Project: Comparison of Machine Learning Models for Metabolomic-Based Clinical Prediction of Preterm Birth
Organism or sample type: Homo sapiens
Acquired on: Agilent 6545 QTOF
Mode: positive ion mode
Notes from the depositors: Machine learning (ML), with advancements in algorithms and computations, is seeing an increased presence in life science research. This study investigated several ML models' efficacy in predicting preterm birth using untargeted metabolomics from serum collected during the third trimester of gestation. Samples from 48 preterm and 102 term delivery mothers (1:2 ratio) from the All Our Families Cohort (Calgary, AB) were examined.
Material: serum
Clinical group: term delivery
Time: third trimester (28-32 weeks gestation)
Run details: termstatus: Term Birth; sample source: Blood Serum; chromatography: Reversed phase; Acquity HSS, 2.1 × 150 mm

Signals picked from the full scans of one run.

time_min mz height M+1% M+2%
9.34 445.197 7.7e2 - -
9.35 423.197 2.9e3 17 -
9.35 266.638 2.0e3 31 -
9.35 379.171 8.8e2 - -
9.35 490.309 8.5e2 - -
9.35 431.296 3.6e3 24 -
9.35 549.341 2.8e3 19 -
9.36 261.181 6.2e2 - -
9.37 354.226 2.8e3 21 -
9.37 326.196 1.2e3 - -
9.37 651.409 8.6e2 - -
9.37 365.171 1.2e3 - -
9.38 317.207 1.2e3 - -
9.38 629.898 6.1e2 - -
9.39 546.863 8.3e2 - -
9.39 460.267 1.6e3 - -
9.39 511.286 7.7e2 - -
9.39 453.165 6.3e2 - -
9.40 527.328 3.6e3 - -
9.40 415.210 2.5e3 27 -
9.40 549.842 1.4e3 - -
9.40 336.163 6.5e2 - -
9.40 353.228 6.4e2 - -
9.40 319.150 5.9e2 - -
9.40 366.228 1.0e3 - -
9.40 547.365 6.4e2 - -
9.40 227.083 5.9e2 - -
9.41 516.336 6.2e2 - -
9.41 524.850 1.1e3 65 -
9.41 528.332 6.9e2 - -
9.42 439.228 1.0e3 - -
9.43 291.155 1.6e3 20 -
9.43 309.205 1.4e3 - -
9.43 660.487 8.2e2 36 -
9.43 186.185 7.5e2 - -
9.44 527.830 1.9e3 - -
9.44 506.318 9.0e2 - -
9.44 503.339 8.4e2 - -
9.44 347.181 6.6e2 - -
9.45 329.207 1.8e3 24 -
9.45 629.395 9.8e2 - -
9.45 666.445 1.8e3 23 -
9.46 485.144 1.7e3 - -
9.46 502.837 1.5e3 23 -
9.46 607.383 1.0e3 29 -
9.46 367.207 7.5e2 - -
9.46 505.817 2.3e3 - -
9.46 393.187 1.8e3 23 -
9.46 326.231 8.9e2 - -
9.46 281.173 6.8e2 - -
9.46 391.187 6.0e2 - -
9.47 259.129 9.0e2 - -
9.48 478.290 7.3e2 - -
9.48 607.884 6.9e2 - -
9.48 337.161 6.3e2 - -
9.48 325.175 8.3e2 - -
9.50 337.103 2.0e3 21 -
9.50 387.270 1.2e3 23 -
9.50 666.414 7.2e2 - -
9.51 268.167 9.3e2 - -
9.51 249.182 1.8e3 - -
9.51 480.824 1.5e3 - -
9.51 295.187 9.3e2 - -
9.51 472.311 8.4e2 - -
9.52 483.804 2.8e3 34 -
9.52 502.291 6.3e2 - -
9.52 319.225 1.3e3 - -
9.52 346.132 1.1e3 - -
9.52 311.197 8.8e2 - -
9.52 307.166 8.0e2 - -
9.52 348.129 7.3e2 - -
9.52 370.111 6.9e2 - -
9.53 279.156 1.3e3 - -
9.53 368.114 1.3e3 - -
9.53 288.633 8.5e2 - -
9.53 317.171 1.9e3 17 -
9.53 585.370 1.0e3 56 -
9.53 481.325 8.3e2 - -
9.54 644.401 1.1e3 73 -
9.54 233.151 7.5e2 - -
9.55 287.129 5.9e2 - -
9.55 539.313 5.9e2 67 -
9.55 423.197 3.3e3 21 -
9.55 622.418 2.2e3 20 -
9.56 504.304 8.5e2 - -
9.57 482.322 2.4e3 - -
9.57 568.337 1.1e3 39 -
9.57 200.200 9.8e2 - -
9.57 616.461 8.4e2 - -
9.57 283.187 8.1e2 - -
9.57 260.639 6.7e2 - -
9.58 566.319 3.2e3 24 -
9.58 291.646 2.2e3 - -
9.58 357.277 1.5e3 24 -
9.58 373.197 1.7e3 - -
9.58 622.889 1.1e3 - -
9.60 622.388 1.9e3 - -
9.60 292.148 6.5e2 - -
9.60 619.910 6.5e2 - -
9.61 458.811 1.7e3 53 -
9.61 347.161 1.3e3 - -
9.61 377.191 5.9e2 - -
9.62 305.207 1.0e3 - -
9.62 450.297 8.9e2 - -
9.62 462.292 8.8e2 - -
9.62 347.181 8.5e2 - -
9.63 245.153 1.2e3 - -
9.63 481.276 1.0e3 - -
9.64 313.096 1.3e3 - -
9.64 361.233 1.0e3 - -
9.64 311.125 8.6e2 - -
9.64 252.126 6.9e2 - -
9.64 282.622 6.6e2 - -
9.64 526.299 3.8e3 25 -
9.64 500.273 1.9e3 30 -
9.64 258.623 1.4e3 - -
9.64 335.218 1.1e3 - -
9.64 548.273 9.3e2 - -
9.64 563.357 9.3e2 - -
9.64 899.588 7.4e2 - -
9.64 250.180 6.8e2 - -
9.64 439.233 6.5e2 - -
9.64 317.208 6.2e2 - -
9.65 600.375 2.6e3 63 -
9.65 315.192 9.9e2 - -
9.65 597.897 9.1e2 - -
9.65 259.128 8.8e2 - -
9.65 333.166 7.1e2 - -
9.65 383.180 6.0e2 - -
9.66 337.073 6.7e2 - -
9.66 439.777 2.6e3 31 -
9.67 436.798 1.6e3 51 -
9.67 270.623 1.0e3 - -
9.67 425.213 2.0e3 29 -
9.67 572.434 9.3e2 - -
9.67 428.285 7.8e2 - -
9.68 524.272 1.5e3 - -
9.68 373.233 1.1e3 - -
9.68 576.385 7.2e2 - -
9.68 578.362 3.1e3 57 -
9.68 271.168 2.4e3 - -
9.68 411.197 1.9e3 24 -
9.69 140.068 1.8e3 - -
9.69 294.205 1.5e3 - -
9.69 627.297 3.0e3 - -
9.70 287.129 1.6e3 25 -
9.70 303.646 1.4e3 - -
9.71 855.562 1.7e3 42 -
9.71 604.290 1.6e3 33 -
9.71 550.301 1.0e3 - -
9.71 619.255 7.6e2 - -
9.71 844.473 6.2e2 86 -
9.71 256.196 6.0e2 - -
9.71 289.631 1.5e3 - -
9.71 798.977 1.5e3 103 -
9.71 546.794 9.9e2 104 -
9.71 651.426 8.5e2 - -
9.72 801.986 3.4e3 88 -
9.72 287.632 1.6e3 25 -
9.72 558.292 1.4e3 - -
9.72 288.632 3.4e3 41 -
9.72 548.298 1.6e3 56 -
9.72 575.884 1.1e3 - -
9.72 621.280 8.9e2 - -
9.72 271.657 7.2e2 46 -
9.73 813.987 2.2e3 84 -
9.73 607.400 1.3e3 31 -
9.73 810.977 9.2e2 91 -
9.73 560.296 7.9e2 55 -
9.73 281.643 6.3e2 - -
9.73 551.311 3.8e3 54 -
9.73 811.537 3.2e3 35 -
9.73 825.985 7.7e2 103 -
9.73 562.300 6.4e2 - -
9.73 564.306 6.0e2 - -
9.74 563.373 2.0e3 25 -
9.74 559.295 8.8e2 43 -
9.74 634.307 8.0e2 41 -
9.74 563.311 1.0e3 77 -
9.76 300.633 1.2e3 41 -
9.76 628.296 8.9e2 - -
9.76 514.393 7.9e2 - -
9.76 651.296 6.8e2 42 -
9.76 519.348 2.9e3 - -
9.76 453.244 2.8e3 24 -
9.77 554.372 8.8e2 - -
9.77 475.322 4.2e3 25 -
9.78 470.367 9.0e2 - -
9.78 426.340 7.0e2 - -
9.78 140.068 1.8e3 - -
9.79 556.349 4.4e3 54 -
9.79 219.195 2.2e3 14 -
9.79 379.171 1.4e3 - -
9.79 418.265 9.4e2 - -
9.79 264.252 1.1e3 - -
9.79 236.221 9.3e2 - -
9.79 512.252 6.7e2 - -
9.79 314.340 6.3e2 - -
9.79 325.176 6.1e2 - -
9.80 307.166 3.5e3 18 -
